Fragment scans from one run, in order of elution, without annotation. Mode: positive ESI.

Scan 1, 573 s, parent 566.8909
89.888 / 11,
90.977 / 10,
90.995 / 12,
97.064 / 9,
128.949 / 10,
158.963 / 51,
162.941 / 8,
226.952 / 100,
264.237 / 8,
282.270 / 10,
283.284 / 10,
294.947 / 12,
298.907 / 9,
312.300 / 9,
362.923 / 20,
363.956 / 8,
433.245 / 8,
520.485 / 10

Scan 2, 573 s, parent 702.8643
136.966 / 9,
158.964 / 78,
193.017 / 8,
200.954 / 9,
226.952 / 100,
227.958 / 22,
230.941 / 8,
249.153 / 8,
294.936 / 9,
362.926 / 27,
412.954 / 7,
430.910 / 14,
493.859 / 7,
498.903 / 12,
632.452 / 8,
665.479 / 8,
700.009 / 7,
700.777 / 8

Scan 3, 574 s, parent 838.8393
158.965 / 29,
226.952 / 100,
265.961 / 10,
294.940 / 18,
362.928 / 54,
430.914 / 88,
432.916 / 17,
498.898 / 30,
499.901 / 10,
566.894 / 31,
634.865 / 23,
702.865 / 14,
706.786 / 10,
770.855 / 10,
834.557 / 10,
835.074 / 11,
836.605 / 10,
838.842 / 11

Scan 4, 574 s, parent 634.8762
90.979 / 11,
96.120 / 6,
130.087 / 7,
135.942 / 8,
137.094 / 8,
137.131 / 9,
158.964 / 58,
204.115 / 6,
226.953 / 100,
228.950 / 6,
289.906 / 6,
300.197 / 6,
362.928 / 18,
430.915 / 8,
450.301 / 8,
552.885 / 6,
613.429 / 6,
631.455 / 7

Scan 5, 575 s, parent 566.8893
78.063 / 13,
138.004 / 8,
158.964 / 100,
160.055 / 12,
190.981 / 8,
226.952 / 97,
227.958 / 8,
230.942 / 8,
239.050 / 9,
282.275 / 9,
294.943 / 10,
311.322 / 10,
331.210 / 9,
362.929 / 11,
371.181 / 8,
437.195 / 12,
563.366 / 15,
564.392 / 8

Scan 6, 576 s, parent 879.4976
90.977 / 6,
129.989 / 8,
158.965 / 24,
197.972 / 10,
216.925 / 6,
226.953 / 24,
227.957 / 10,
265.960 / 19,
266.031 / 6,
268.976 / 9,
286.991 / 100,
305.009 / 8,
362.929 / 9,
409.165 / 6,
437.196 / 9,
727.496 / 6,
877.632 / 10,
879.499 / 27

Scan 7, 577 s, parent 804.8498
90.976 / 15,
158.964 / 60,
226.953 / 100,
227.953 / 11,
265.959 / 11,
294.940 / 16,
362.927 / 44,
365.141 / 8,
430.913 / 53,
498.905 / 30,
523.493 / 8,
566.889 / 12,
634.878 / 12,
702.854 / 9,
702.866 / 17,
705.967 / 8,
801.587 / 14,
802.450 / 8

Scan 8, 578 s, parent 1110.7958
158.967 / 19,
226.952 / 100,
362.933 / 31,
363.938 / 10,
430.917 / 43,
498.907 / 21,
566.890 / 49,
567.904 / 13,
634.877 / 23,
702.867 / 30,
702.948 / 11,
703.864 / 10,
770.856 / 28,
838.831 / 34,
906.827 / 23,
974.817 / 30,
1008.819 / 11,
1042.798 / 20

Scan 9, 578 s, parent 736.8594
155.044 / 5,
158.964 / 27,
159.967 / 5,
226.952 / 100,
227.952 / 9,
228.955 / 7,
294.938 / 15,
362.928 / 58,
364.933 / 6,
430.916 / 47,
498.902 / 21,
566.893 / 18,
634.879 / 9,
634.965 / 6,
667.416 / 5,
702.866 / 11,
733.492 / 5,
734.335 / 6

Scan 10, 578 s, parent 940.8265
158.962 / 26,
226.951 / 100,
286.995 / 15,
294.936 / 9,
326.909 / 7,
362.927 / 46,
362.973 / 9,
430.915 / 41,
432.916 / 9,
498.906 / 13,
566.887 / 24,
634.870 / 19,
635.859 / 10,
702.869 / 9,
703.894 / 8,
770.844 / 19,
838.837 / 20,
906.827 / 7

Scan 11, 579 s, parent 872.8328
52.996 / 6,
156.953 / 8,
158.962 / 20,
226.952 / 100,
244.964 / 6,
283.021 / 8,
362.925 / 48,
430.915 / 46,
498.896 / 14,
566.890 / 18,
611.460 / 8,
634.876 / 19,
696.383 / 8,
702.861 / 14,
770.839 / 19,
840.825 / 7,
869.117 / 6,
869.681 / 7

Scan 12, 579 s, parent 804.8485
158.967 / 24,
226.951 / 100,
227.006 / 12,
227.957 / 13,
257.141 / 9,
294.939 / 14,
301.215 / 9,
362.883 / 11,
362.927 / 44,
363.935 / 12,
430.915 / 30,
498.905 / 22,
566.889 / 24,
665.853 / 11,
702.864 / 11,
711.366 / 10,
761.552 / 10,
770.852 / 9

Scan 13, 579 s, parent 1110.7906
226.952 / 100,
294.011 / 11,
362.103 / 10,
362.926 / 18,
430.914 / 44,
431.004 / 10,
498.897 / 24,
499.915 / 11,
566.893 / 28,
634.881 / 16,
702.870 / 58,
770.855 / 21,
773.861 / 11,
838.852 / 25,
906.819 / 21,
907.833 / 12,
974.813 / 17,
1009.816 / 12

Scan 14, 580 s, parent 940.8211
158.964 / 12,
226.953 / 100,
294.935 / 15,
354.897 / 12,
362.929 / 22,
430.917 / 31,
431.912 / 11,
498.896 / 39,
536.788 / 12,
566.885 / 11,
566.995 / 11,
702.880 / 14,
770.847 / 15,
837.478 / 13,
838.837 / 14,
863.282 / 11,
869.070 / 12,
895.931 / 12

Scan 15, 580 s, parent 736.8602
158.966 / 23,
162.870 / 12,
184.081 / 11,
226.953 / 100,
286.971 / 11,
294.940 / 17,
298.917 / 10,
362.925 / 24,
363.916 / 13,
369.214 / 11,
430.912 / 22,
546.716 / 10,
566.886 / 12,
573.169 / 10,
652.325 / 13,
702.870 / 19,
712.146 / 11,
734.431 / 10

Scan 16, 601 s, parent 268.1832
76.075 / 45,
100.977 / 39,
121.958 / 47,
134.982 / 55,
167.115 / 77,
176.089 / 57,
184.065 / 39,
203.010 / 41,
212.897 / 60,
222.123 / 38,
223.908 / 41,
227.051 / 50,
228.920 / 41,
235.039 / 46,
243.150 / 49,
244.050 / 46,
249.169 / 50,
268.179 / 100

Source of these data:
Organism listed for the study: Homo sapiens
Mass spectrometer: maXis
Preparation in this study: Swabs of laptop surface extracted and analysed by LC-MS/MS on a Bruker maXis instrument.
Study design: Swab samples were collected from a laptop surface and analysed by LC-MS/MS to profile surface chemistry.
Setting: laptop surface
Material: laptop surface swab
Title: laptop v3
